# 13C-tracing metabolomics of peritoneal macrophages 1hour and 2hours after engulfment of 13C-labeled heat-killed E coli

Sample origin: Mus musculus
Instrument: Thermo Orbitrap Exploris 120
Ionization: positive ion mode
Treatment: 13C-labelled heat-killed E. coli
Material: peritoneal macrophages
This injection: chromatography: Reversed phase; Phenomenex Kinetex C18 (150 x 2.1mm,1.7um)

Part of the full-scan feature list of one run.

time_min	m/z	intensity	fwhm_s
1.50	159.969	1.1e6	2
1.50	101.012	5.2e4	9
1.50	119.029	5.1e4	4
1.50	119.086	1.8e5	17
1.51	118.528	4.9e5	10
1.51	158.003	2.8e5	9
1.51	181.996	8.7e4	6
1.51	87.004	8.4e5	7
1.51	70.013	2.5e5	11
1.51	223.064	8.2e4	52
1.52	219.134	5.3e4	15
1.52	176.972	3.5e5	11
1.52	143.959	6.5e4	9
1.53	97.515	9.0e5	5
1.53	111.020	1.3e6	13
1.53	82.537	4.8e5	11
1.53	224.989	5.2e4	42
1.54	92.522	4.4e4	4
1.54	181.996	7.5e4	3
1.55	97.515	9.1e5	1
1.55	156.966	1.0e5	40
1.56	88.509	5.9e5	13
1.56	186.956	5.3e5	11
1.56	171.993	2.5e5	44
1.56	125.964	4.6e4	40
1.56	87.004	8.1e5	1
1.56	112.018	5.3e5	18
1.56	200.972	4.2e5	58
1.56	141.114	3.1e5	55
1.56	119.029	5.6e4	2
1.57	97.515	9.5e5	2
1.57	156.991	1.0e5	19
1.57	112.520	5.3e4	2
1.58	83.536	5.4e4	4
1.59	186.956	5.8e5	2
1.59	68.993	3.7e5	8
1.59	90.507	3.3e5	3
1.59	155.003	4.8e4	24
1.59	159.965	6.4e4	36
1.60	87.004	9.2e5	2
